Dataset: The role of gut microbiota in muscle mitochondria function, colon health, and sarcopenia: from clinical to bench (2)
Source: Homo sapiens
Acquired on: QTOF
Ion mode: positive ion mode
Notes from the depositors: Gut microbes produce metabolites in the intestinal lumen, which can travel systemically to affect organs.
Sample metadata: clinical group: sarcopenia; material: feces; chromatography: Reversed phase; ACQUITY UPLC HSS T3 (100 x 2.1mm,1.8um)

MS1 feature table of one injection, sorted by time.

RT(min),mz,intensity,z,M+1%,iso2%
10.21,380.337,9.9e2,-,-,-
10.21,385.292,7.8e2,-,-,-
10.21,346.310,4.3e2,-,-,-
10.21,363.310,3.8e2,-,-,-
10.21,80.948,3.5e2,-,-,-
10.22,165.091,1.0e3,-,-,-
10.22,462.367,1.0e3,-,-,-
10.22,466.329,4.1e2,-,-,-
10.23,107.967,6.4e2,-,-,-
10.24,419.279,1.6e3,1,31,-
10.25,589.301,1.0e3,-,-,-
10.25,466.233,8.7e2,-,-,-
10.25,449.285,4.2e2,-,-,-
10.26,395.255,1.4e3,1,31,-
10.26,373.274,1.0e3,-,-,-
10.26,613.297,4.8e2,-,-,-
10.26,303.170,4.4e2,-,-,-
10.26,319.224,3.0e2,-,-,-
10.27,574.318,6.7e2,-,-,-
10.29,437.341,8.5e2,1,41,-
10.29,419.330,5.0e2,-,-,-
10.29,279.232,3.3e2,-,-,-
10.29,448.272,3.0e2,-,-,-
10.30,469.392,2.9e2,-,-,-
10.31,457.331,1.6e3,1,37,-
10.31,439.320,6.6e2,-,-,-
10.33,471.307,5.1e2,-,-,-
10.33,360.292,3.6e2,-,-,-
10.33,486.327,3.2e2,-,-,-
10.34,469.328,8.8e2,-,-,-
10.34,447.345,4.3e2,-,-,-
10.34,448.354,1.2e3,-,-,-
10.34,336.325,1.2e3,-,-,-
10.34,429.331,1.1e3,1,33,-
10.34,470.334,4.9e2,-,-,-
10.34,376.319,4.7e2,-,-,-
10.34,471.341,4.4e2,-,-,-
10.34,297.242,3.2e2,-,-,-
10.34,413.341,2.9e2,-,-,-
10.35,436.341,1.3e3,-,-,-
10.36,89.059,3.5e2,-,-,-
10.37,341.266,5.9e2,-,-,-
10.39,438.378,2.7e2,-,-,-
10.39,300.290,6.3e2,-,-,-
10.39,426.274,5.6e2,-,-,-
10.39,419.232,4.9e2,-,-,-
10.39,859.531,4.1e2,-,-,-
10.39,207.159,3.1e2,-,-,-
10.40,569.383,6.3e2,-,-,-
10.41,421.378,3.0e2,-,-,-
10.42,163.133,4.2e2,-,-,-
10.44,531.366,4.3e2,-,-,-
10.44,441.335,3.9e2,-,-,-
10.48,550.256,9.2e2,1,49,-
10.48,537.249,9.1e2,1,42,-
10.48,600.416,8.5e2,1,57,-
10.49,461.266,3.3e2,-,-,-
10.49,439.284,2.8e2,-,-,-
10.50,295.227,3.1e2,-,-,-
10.50,499.340,3.0e2,-,-,-
10.51,487.374,1.0e3,-,-,-
10.51,429.372,9.2e2,-,-,-
10.51,746.560,4.7e2,-,-,-
10.51,425.304,4.7e2,-,-,-
10.51,424.295,4.0e2,-,-,-
10.51,462.367,2.9e2,-,-,-
10.51,559.396,2.9e2,-,-,-
10.52,381.300,1.1e3,1,37,-
10.52,423.289,4.2e2,-,-,-
10.52,507.364,3.6e2,-,-,-
10.52,457.330,2.8e2,-,-,-
10.53,622.334,1.3e3,1,36,-
10.53,533.380,8.1e2,-,-,-
10.53,529.889,4.8e2,-,-,-
10.54,480.367,6.1e2,-,-,-
10.54,463.281,3.7e2,-,-,-
10.54,357.279,5.4e2,-,-,-
10.54,492.369,3.7e2,-,-,-
10.54,445.332,3.4e2,-,-,-
10.55,663.461,4.8e2,-,-,-
10.56,702.534,1.0e3,1,42,-
10.56,505.349,3.8e2,-,-,-
10.56,475.341,3.7e2,-,-,-
10.57,405.345,8.6e2,-,-,-
10.57,521.419,5.4e2,-,-,-
10.57,336.325,5.1e2,-,-,-
10.58,387.207,1.2e3,1,32,-
10.59,615.486,8.8e2,-,-,-
10.59,659.512,6.3e2,-,-,-
10.60,561.410,4.9e2,-,-,-
10.61,418.286,4.2e2,-,-,-
10.61,469.329,2.6e2,-,-,-
10.62,279.232,3.4e2,-,-,-
10.63,374.303,1.6e3,1,31,-
10.64,607.290,1.2e3,1,34,-
10.64,165.091,3.9e2,-,-,-
10.64,423.361,2.7e2,-,-,-
10.64,617.419,3.4e2,-,-,-
10.65,531.386,1.5e3,-,-,-
10.65,326.305,1.1e3,-,-,-
